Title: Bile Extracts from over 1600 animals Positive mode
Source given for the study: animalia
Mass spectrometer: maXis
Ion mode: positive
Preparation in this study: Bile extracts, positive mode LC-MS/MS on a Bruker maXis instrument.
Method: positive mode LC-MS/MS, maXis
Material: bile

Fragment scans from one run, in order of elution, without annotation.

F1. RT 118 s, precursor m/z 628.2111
strong (>30%): 301.1389
medium (5-30%): 302.1059 302.1394 303.1390 349.0372 349.0668 625.0369
weak (<5%): 227.0623 301.0485 350.0641 543.0283

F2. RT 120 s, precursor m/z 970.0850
strong (>30%): 349.0570 644.0046
medium (5-30%): 169.0579 350.0608 351.0733 531.0477 622.0362 643.9217

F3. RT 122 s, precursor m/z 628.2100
strong (>30%): 301.1411
medium (5-30%): 301.0755 302.1389 349.0601 350.0695 625.0425
weak (<5%): 156.1035 256.0422 303.1464 327.0266 335.9921 624.9814

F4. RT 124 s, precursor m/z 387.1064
strong (>30%): 327.0759
medium (5-30%): 153.0649 228.0939 233.0348 234.0486 251.0488 328.0805
weak (<5%): 122.1121 149.0205 152.0429 169.0641 171.0857 215.0242 229.0897 232.9921 233.1301 295.0672 309.0671

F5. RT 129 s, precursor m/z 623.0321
strong (>30%): 477.9868 540.0066 558.0165 623.0334
medium (5-30%): 289.9429 327.0732 331.9525 351.9600 373.9680 393.9694 413.9764 415.9709 455.9873 475.9919 541.0070 559.0178
weak (<5%): 287.9504 395.9640

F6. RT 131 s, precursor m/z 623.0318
strong (>30%): 477.9884 540.0041 558.0170 623.0325
medium (5-30%): 269.9351 289.9432 327.0765 331.9517 351.9596 353.9557 393.9671 395.9678 413.9741 415.9690 455.9890 457.9839 475.9935 541.0121

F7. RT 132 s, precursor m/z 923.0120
strong (>30%): 301.1378
medium (5-30%): 302.1453 644.0101 923.0206
weak (<5%): 203.0364 299.7872 301.0634 319.1320 320.8884 336.1147 342.1613 421.2220 564.1888 643.8629 644.8125

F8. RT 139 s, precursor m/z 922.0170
strong (>30%): 301.1387 922.0136
medium (5-30%): 302.1458
weak (<5%): 301.0469 303.1475 342.1775 349.0629 556.8208 600.0730 643.9553 644.0056 645.0119 656.1430

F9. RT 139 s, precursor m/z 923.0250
strong (>30%): 301.1389
medium (5-30%): 302.1387 643.9963 923.0220
weak (<5%): 301.0444 303.1393 524.9492 610.6306

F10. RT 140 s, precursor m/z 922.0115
strong (>30%): 301.1395 922.0184
medium (5-30%): 302.1425
weak (<5%): 565.9525 573.5591 677.9908 684.4715 789.9931

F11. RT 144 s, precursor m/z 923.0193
strong (>30%): 301.1381
medium (5-30%): 302.1403 644.0161 923.0128
weak (<5%): 303.1431 319.1383 342.1748 546.0499 621.1565 689.1138

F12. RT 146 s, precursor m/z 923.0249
strong (>30%): 301.1385
medium (5-30%): 301.0714 302.1032 302.1434 644.0126 923.0167
weak (<5%): 700.9332

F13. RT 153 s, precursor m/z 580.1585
strong (>30%): 301.0716 301.1372
medium (5-30%): 226.0253 302.0696 302.1483
weak (<5%): 108.0523 146.0535 167.0239 208.0114 239.0912 249.0724 285.0752 297.1153 300.1196 303.0757 315.1218 338.0837 564.2755

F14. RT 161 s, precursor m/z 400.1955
strong (>30%): 137.0581
medium (5-30%): 138.0604 151.0728 165.0908 207.1368
weak (<5%): 115.9597 122.0379 131.0893 137.0178 144.1053 184.0738 199.8716 207.0810 208.1431 231.1259 294.1603 319.0877 339.2199

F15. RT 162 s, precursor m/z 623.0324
strong (>30%): 477.9882 540.0048 623.0325
medium (5-30%): 289.9431 291.9371 327.0750 331.9537 351.9571 393.9673 413.9780 415.9724 455.9885 457.9810 475.9931 478.9801 541.0087 558.0168
weak (<5%): 287.9484

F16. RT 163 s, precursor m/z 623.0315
strong (>30%): 477.9900 540.0062 623.0341
medium (5-30%): 269.9364 289.9404 327.0754 331.9501 351.9586 393.9677 413.9783 415.9695 455.9850 457.9848 475.9925 541.0120 558.0142
weak (<5%): 373.9529 559.0158

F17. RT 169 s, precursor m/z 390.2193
strong (>30%): 130.0887
medium (5-30%): 131.0859 132.0981 139.0862 184.0749 186.1109 215.1304 220.0832 233.0289 233.1477 241.1155 254.1075 325.1209 327.0750 328.0796 329.0800 353.9120 388.1866

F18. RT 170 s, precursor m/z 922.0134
strong (>30%): 301.1388 922.0223
medium (5-30%): 302.1402
weak (<5%): 301.0214 301.0679 330.1169 349.0713 379.1286 521.0016 560.9017 597.1628 622.0105 643.9833 644.0331 789.9643 790.9818

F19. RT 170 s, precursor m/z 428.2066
strong (>30%): 184.0743
medium (5-30%): 104.1057 130.0887 143.0128 146.0597 150.0977 184.0496 185.0817 194.0843 224.0197 235.1396 250.9416 288.9814 313.1763 323.1368 331.2106 343.0071 352.1645

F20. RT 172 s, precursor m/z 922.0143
strong (>30%): 301.1442 922.0098
medium (5-30%): 301.0817 302.1438 644.0168
weak (<5%): 181.9323 505.0815 554.0792 626.1642 655.4369 789.9933

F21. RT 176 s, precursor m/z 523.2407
strong (>30%): 354.2419
medium (5-30%): 336.2297 352.2224 355.2446 380.2069 382.2311 398.2283
weak (<5%): 110.0712 166.0822 201.1207 213.0935 238.1573 258.1302 338.1288 356.2418 398.1745 399.2428 421.0427

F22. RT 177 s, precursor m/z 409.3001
strong (>30%): 236.2365
medium (5-30%): 184.0751 236.1845 237.2383 281.2730 281.2922
weak (<5%): 152.0688 154.1675 157.0899 166.0376 222.2107 265.2670 279.2765 282.3062 297.0628 339.2307 343.0336 350.2199

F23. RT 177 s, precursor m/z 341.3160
strong (>30%): 236.2367 327.0767
medium (5-30%): 152.0689 153.0701 215.0238 228.0881 233.0338 237.2408 251.0351 281.2906 282.2491 282.2916
weak (<5%): 120.0839 162.0982 229.1009 229.1691 236.1457 236.1770

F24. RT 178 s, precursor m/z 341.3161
strong (>30%): 236.2342 327.0757
medium (5-30%): 153.0697 222.2132 233.0255 237.2413 251.0414 281.2944 282.2965 296.0671
weak (<5%): 95.0841 120.0658 152.0549 198.0791 228.0806 238.2437 301.1403 309.0595

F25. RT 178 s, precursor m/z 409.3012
strong (>30%): 236.2368
medium (5-30%): 184.0776 236.1711 237.2388 281.2903 337.2077
weak (<5%): 129.1039 177.1265 187.1120 222.2272 229.1240 238.2579 255.1142 263.1402 315.0787 318.1617 357.2336 359.1313

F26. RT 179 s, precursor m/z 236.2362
strong (>30%): 236.2359
medium (5-30%): 95.0824 109.0946 132.0175 135.1170

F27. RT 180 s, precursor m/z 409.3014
strong (>30%): 236.2374
medium (5-30%): 95.0845 137.1331 184.0737 222.2253 236.1924 237.2404 281.2681 281.2915 337.2025
weak (<5%): 149.0211 256.0407 265.2469 265.2667 271.0923 279.2814 343.0287 350.1827

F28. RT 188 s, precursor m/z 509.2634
strong (>30%): 340.2605 341.2583 509.2710
medium (5-30%): 115.0883 164.1134 184.0761 185.1033 227.1130 273.0968 342.2686 364.2292 368.0788 384.2280 439.2178 489.2127 489.2502 491.2658 507.2605

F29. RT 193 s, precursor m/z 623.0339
strong (>30%): 477.9871 540.0064 558.0208 623.0328
medium (5-30%): 287.9425 289.9414 291.9416 301.1380 327.0763 331.9538 351.9643 393.9711 413.9773 415.9726 455.9856 475.9889 478.9778 541.0091

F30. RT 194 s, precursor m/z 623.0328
strong (>30%): 477.9881 540.0055 558.0182 623.0323
medium (5-30%): 289.9433 327.0771 329.9588 331.9504 351.9565 353.9573 373.9652 393.9695 413.9745 415.9700 455.9890 457.9851 475.9935 541.0076
